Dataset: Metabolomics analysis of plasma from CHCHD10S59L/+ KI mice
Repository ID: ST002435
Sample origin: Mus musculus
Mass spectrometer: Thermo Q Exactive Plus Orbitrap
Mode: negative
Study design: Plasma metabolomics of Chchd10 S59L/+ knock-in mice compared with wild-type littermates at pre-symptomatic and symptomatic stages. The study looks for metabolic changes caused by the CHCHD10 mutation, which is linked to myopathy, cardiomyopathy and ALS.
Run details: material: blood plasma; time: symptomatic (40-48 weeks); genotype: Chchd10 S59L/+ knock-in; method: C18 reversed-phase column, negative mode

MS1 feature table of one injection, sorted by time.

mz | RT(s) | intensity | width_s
634.892 | 879 | 7.5e4 | 14
627.100 | 879 | 7.1e4 | 16
115.907 | 879 | 2.2e5 | 1
112.972 | 879 | 1.1e5 | 1
498.146 | 879 | 7.2e4 | 9
314.874 | 879 | 6.6e4 | 15
218.982 | 879 | 5.8e4 | 16
299.260 | 879 | 5.4e4 | 19
633.117 | 879 | 1.1e5 | 6
714.844 | 879 | 7.7e4 | 12
860.850 | 879 | 5.3e4 | 2
856.608 | 880 | 9.6e4 | 8
118.991 | 880 | 5.4e4 | 6
148.918 | 880 | 6.1e4 | 3
145.926 | 880 | 5.7e4 | 11
590.903 | 880 | 5.5e4 | 5
100.932 | 880 | 2.7e5 | 6
388.878 | 880 | 6.9e4 | 5
112.952 | 880 | 6.8e4 | 5
367.216 | 881 | 1.1e5 | 10
266.152 | 881 | 7.1e4 | 5
645.855 | 881 | 6.9e4 | 9
174.926 | 881 | 5.9e4 | 3
212.979 | 881 | 5.7e4 | 6
509.880 | 881 | 5.7e4 | 3
146.923 | 881 | 1.1e5 | 6
370.887 | 881 | 6.7e4 | 15
536.885 | 881 | 5.6e4 | 2
235.020 | 882 | 6.3e4 | 7
103.039 | 882 | 6.0e4 | 17
148.938 | 882 | 5.3e4 | 2
598.855 | 882 | 6.1e4 | 6
737.523 | 882 | 5.6e4 | 14
313.239 | 883 | 5.7e4 | 9
243.197 | 883 | 5.3e4 | 4
498.146 | 883 | 6.3e4 | 1
211.918 | 883 | 6.3e4 | 10
702.879 | 883 | 5.6e4 | 7
584.885 | 883 | 7.7e4 | 22
341.179 | 884 | 2.0e5 | 18
284.878 | 884 | 1.5e5 | 59
569.366 | 884 | 8.3e4 | 5
530.867 | 884 | 6.6e4 | 16
861.550 | 884 | 6.2e4 | 4
701.105 | 884 | 7.5e4 | 5
634.891 | 884 | 6.5e4 | 3
706.823 | 884 | 6.2e4 | 11
608.806 | 884 | 5.6e4 | 7
269.188 | 884 | 5.5e4 | 7
577.868 | 884 | 5.4e4 | 3
829.581 | 884 | 5.3e4 | 5
378.276 | 884 | 5.3e4 | 2
489.362 | 884 | 1.5e5 | 3
112.972 | 884 | 1.5e5 | 2
738.143 | 885 | 8.4e4 | 4
103.039 | 885 | 6.1e4 | 2
185.915 | 885 | 6.1e4 | 13
541.335 | 885 | 6.0e4 | 5
337.206 | 885 | 5.8e4 | 2
509.880 | 885 | 5.8e4 | 3
75.007 | 885 | 2.1e5 | 49
807.220 | 885 | 7.6e4 | 36
674.844 | 885 | 6.6e4 | 3
149.027 | 886 | 7.1e4 | 2
115.886 | 886 | 1.2e5 | 6
628.874 | 886 | 8.3e4 | 9
299.260 | 886 | 6.2e4 | 6
291.201 | 886 | 6.2e4 | 22
614.823 | 886 | 5.9e4 | 17
391.253 | 886 | 5.8e4 | 6
176.951 | 886 | 1.3e5 | 15
212.979 | 886 | 5.3e4 | 3
96.958 | 887 | 6.5e4 | 6
112.953 | 887 | 6.6e4 | 9
234.912 | 887 | 6.4e4 | 2
570.848 | 887 | 6.2e4 | 42
478.848 | 887 | 1.4e5 | 12
330.900 | 887 | 1.2e5 | 14
324.110 | 887 | 5.9e4 | 2
101.923 | 888 | 1.7e5 | 4
552.274 | 888 | 7.0e4 | 19
861.550 | 888 | 5.3e4 | 3
297.117 | 888 | 9.2e4 | 12
857.611 | 888 | 5.6e4 | 4
83.929 | 889 | 6.6e4 | 4
512.331 | 889 | 6.5e4 | 8
829.580 | 889 | 5.8e4 | 2
327.255 | 889 | 5.7e4 | 4
594.838 | 889 | 7.7e4 | 10
421.915 | 889 | 6.2e4 | 3
684.862 | 889 | 7.0e4 | 2
189.931 | 889 | 6.3e4 | 3
335.190 | 890 | 8.1e4 | 17
325.170 | 890 | 6.6e4 | 11
737.142 | 890 | 2.8e5 | 55
462.880 | 890 | 8.3e4 | 9
532.851 | 890 | 7.4e4 | 27
833.612 | 890 | 2.7e5 | 67
313.239 | 890 | 1.1e5 | 3
468.897 | 890 | 7.0e4 | 3
